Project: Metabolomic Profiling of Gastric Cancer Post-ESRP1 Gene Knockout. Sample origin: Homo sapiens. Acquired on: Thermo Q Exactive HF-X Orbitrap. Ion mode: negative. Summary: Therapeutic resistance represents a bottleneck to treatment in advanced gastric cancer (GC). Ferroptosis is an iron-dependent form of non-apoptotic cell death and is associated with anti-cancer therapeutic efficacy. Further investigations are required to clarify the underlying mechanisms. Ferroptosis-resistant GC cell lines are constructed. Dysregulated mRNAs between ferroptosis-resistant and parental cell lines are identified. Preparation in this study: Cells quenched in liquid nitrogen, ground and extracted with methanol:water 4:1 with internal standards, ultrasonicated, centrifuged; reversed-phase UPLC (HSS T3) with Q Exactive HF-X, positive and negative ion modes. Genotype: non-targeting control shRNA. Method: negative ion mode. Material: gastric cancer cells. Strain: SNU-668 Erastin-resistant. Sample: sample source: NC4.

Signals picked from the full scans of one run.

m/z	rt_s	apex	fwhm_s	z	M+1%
238.0031	197	3.8e5	4	-	-
100.9325	197	3.4e5	13	-	-
265.1193	197	3.3e5	3	-	-
234.0090	197	3.1e6	4	1	13
255.9911	197	2.8e6	5	1	11
80.9738	197	1.8e6	11	-	-
111.0189	197	1.7e6	48	-	-
326.9032	197	1.1e6	7	-	-
346.1615	197	8.5e5	8	1	21
253.0497	197	6.6e5	4	-	-
317.9613	197	3.8e5	6	-	-
283.0101	197	3.8e5	6	-	-
420.0574	197	3.2e5	3	-	-
323.9051	197	1.4e6	5	1	12
328.9002	197	9.8e5	8	-	-
468.0462	197	6.0e5	4	-	-
281.9938	197	5.3e5	6	-	-
304.9832	197	5.2e5	11	-	-
248.0127	197	5.2e5	5	-	-
523.0051	197	3.7e5	5	-	-
191.0528	197	2.9e5	3	-	-
330.1667	197	8.3e5	4	1	14
525.0023	197	3.7e5	5	-	-
315.0124	197	3.5e5	9	-	-
259.9852	197	3.5e5	5	-	-
409.0052	197	3.1e5	3	-	-
198.0856	198	1.5e6	3	1	11
227.1397	198	4.3e5	19	-	-
324.8942	198	3.5e5	5	-	-
280.1017	198	5.8e5	4	-	-
364.8648	198	3.2e5	9	-	-
316.1510	198	7.4e5	8	-	-
301.0803	198	4.8e5	4	-	-
322.8973	198	3.7e5	8	-	-
333.0912	198	3.5e5	3	-	-
301.9840	198	3.3e6	13	1	21
181.0498	198	1.5e6	4	1	11
261.0878	198	1.3e6	4	1	17
136.8907	198	1.1e6	20	-	-
359.1391	198	5.5e5	4	-	-
329.0029	198	3.6e5	10	-	-
134.8937	199	2.8e6	14	-	-
358.8739	199	2.0e6	10	1	14
314.0099	199	1.8e6	12	-	-
116.0706	199	7.8e5	66	-	-
320.9711	199	4.4e5	11	-	-
124.8902	199	3.3e5	6	-	-
96.9590	199	3.2e6	1	-	-
360.8709	199	2.5e6	10	1	12
293.9524	199	2.1e6	16	-	-
291.9553	199	2.0e6	16	-	-
198.0272	199	1.3e6	3	-	-
332.0586	199	2.1e6	3	1	13
278.1143	199	7.1e5	5	-	-
462.1986	199	2.9e5	2	-	-
393.1409	199	5.2e5	4	-	-
111.0189	200	1.7e6	4	1	6
158.0814	200	1.0e6	5	1	11
91.0188	200	7.5e5	6	-	-
134.0462	200	6.9e5	4	-	-
342.0871	200	5.7e5	3	-	-
197.9779	200	4.3e5	2	-	-
318.9740	200	4.2e5	14	-	-
387.1880	200	7.4e5	5	1	19
369.9711	200	4.8e5	15	-	-
359.0775	200	3.0e5	2	-	-
307.0338	201	3.1e5	11	-	-
96.9590	201	3.0e6	3	-	-
89.0083	201	4.0e5	2	-	-
371.9681	201	3.9e5	13	-	-
295.9493	202	8.3e5	17	-	-
259.1120	202	3.4e5	3	-	-
415.9640	202	2.9e5	11	-	-
92.9269	202	2.1e6	3	-	-
292.9572	202	3.8e5	14	-	-
80.9738	202	1.9e6	2	-	-
102.9557	202	1.6e6	15	-	-
374.1563	202	9.0e5	6	-	-
294.9539	202	4.0e5	17	-	-
291.0985	202	3.8e5	3	-	-
144.9225	203	4.4e5	47	-	-
261.1373	203	2.0e6	12	1	15
288.1563	203	5.4e5	8	-	-
271.1662	203	9.3e5	16	-	-
366.1301	203	5.9e5	3	-	-
407.9323	203	2.9e5	16	-	-
96.9590	204	2.8e6	10	-	-
203.0042	204	2.9e5	17	-	-
128.8911	204	6.4e5	4	-	-
96.9685	204	1.7e6	25	-	-
213.8887	204	3.2e5	14	-	-
80.9738	205	1.9e6	3	-	-
316.1510	205	7.2e5	4	1	14
165.8365	205	1.2e6	146	-	-
229.1554	206	6.9e5	3	1	11
297.0660	206	6.8e5	3	-	-
102.9557	206	1.6e6	2	-	-
398.2038	206	3.1e5	4	-	-
388.1721	207	1.1e6	3	1	18
167.8332	207	3.9e5	14	-	-
267.0808	208	7.1e5	3	-	-
80.9737	208	2.0e6	3	-	-
410.1558	208	3.3e5	4	-	-
92.9269	209	2.4e6	6	-	-
130.9826	209	1.1e6	12	-	-
360.1773	209	5.1e5	6	1	22
414.1987	210	3.3e5	3	-	-
401.2034	210	4.7e5	3	-	-
350.1355	210	3.6e5	7	1	31
784.1490	211	1.2e6	4	1	32
80.9738	211	1.9e6	2	-	-
259.1298	211	7.0e5	4	1	14
129.0547	212	1.8e6	6	1	7
220.0644	212	2.3e6	3	1	9
284.1614	212	4.8e5	7	-	-
273.0338	212	3.0e5	3	-	-
130.9826	212	1.2e6	3	-	-
120.9538	213	9.7e5	13	-	-
89.0389	213	3.7e5	8	-	-
102.9557	213	1.8e6	9	-	-
985.4937	213	3.2e5	9	-	-
96.9590	213	2.5e6	1	-	-
82.9708	213	9.2e5	42	-	-
108.9009	213	5.1e5	17	-	-
380.1459	213	3.9e5	5	-	-
213.0222	213	3.6e5	5	-	-
92.9269	214	2.5e6	5	-	-
277.1225	214	7.8e5	3	1	17
313.0992	214	6.2e5	3	-	-
190.9278	214	4.0e5	51	-	-
342.1667	214	5.2e5	4	-	-
112.9846	215	3.7e6	12	-	-
96.9590	215	2.8e6	2	-	-
638.3508	215	3.0e5	7	-	-
219.8450	216	4.2e5	91	-	-
130.9826	216	1.2e6	4	-	-
128.0343	216	1.1e6	6	-	-
96.9590	217	2.5e6	3	-	-
92.9269	217	2.5e6	2	-	-
102.9557	218	1.9e6	4	-	-
89.0083	218	3.3e5	2	-	-
618.2076	218	8.4e5	3	1	36
89.0394	218	3.0e5	2	-	-
80.9738	218	2.2e6	5	-	-
92.9269	219	2.5e6	1	-	-
422.1563	220	3.9e5	3	-	-
89.0386	220	3.5e5	3	-	-
197.8586	220	3.0e5	10	-	-
252.0876	220	1.3e6	3	1	14
178.0503	220	3.3e5	4	-	-
197.9017	220	4.2e5	70	-	-
80.9738	220	2.3e6	5	-	-
120.9538	221	1.2e6	11	-	-
293.1143	221	3.7e5	3	-	-
390.2161	221	3.6e5	4	-	-
112.9846	221	3.7e6	4	-	-
401.2035	221	4.8e5	3	1	19
217.8650	221	1.2e6	126	-	-
108.9009	221	5.1e5	8	-	-
356.1824	221	5.4e5	4	-	-
225.8969	221	3.7e5	64	-	-
92.9269	222	2.8e6	5	-	-
110.8979	222	4.1e5	18	-	-
197.7564	223	3.0e5	6	-	-
92.9269	223	2.6e6	1	-	-
102.9557	223	2.0e6	4	-	-
172.0971	223	3.1e5	3	-	-
159.9811	224	2.9e5	15	-	-
80.9738	224	2.3e6	3	-	-
358.1982	224	3.4e5	3	-	-
120.9538	225	1.2e6	2	-	-
108.9009	225	5.4e5	5	-	-
89.0390	225	3.4e5	6	-	-
810.8217	225	4.7e5	3	2	80
187.8728	226	7.3e5	109	-	-
92.9269	226	3.0e6	6	-	-
174.9553	226	1.0e6	86	-	-
742.8232	226	4.1e5	3	2	77
164.8386	226	3.3e5	5	-	-
745.3366	227	4.8e5	3	1	42
842.8944	227	3.1e5	3	-	-
96.9590	227	2.5e6	7	-	-
90.9862	227	7.3e5	3	-	-
80.9738	228	2.5e6	2	-	-
96.9685	228	1.4e6	35	-	-
318.1092	228	1.7e6	3	1	21
300.0987	228	3.7e5	4	-	-
342.1667	228	3.1e5	9	-	-
89.0387	229	3.3e5	5	-	-
389.1461	229	3.1e5	4	-	-
80.9738	229	2.4e6	3	-	-
388.2005	229	3.4e5	6	-	-
197.8576	229	3.0e5	5	-	-
96.9590	229	2.4e6	2	-	-
130.0863	229	1.9e6	24	-	-
215.8680	229	1.8e6	126	-	-
108.9009	230	5.7e5	3	-	-
111.0189	230	1.6e6	31	-	-
188.0921	231	1.3e6	3	1	12
128.8915	231	2.3e6	2	-	-
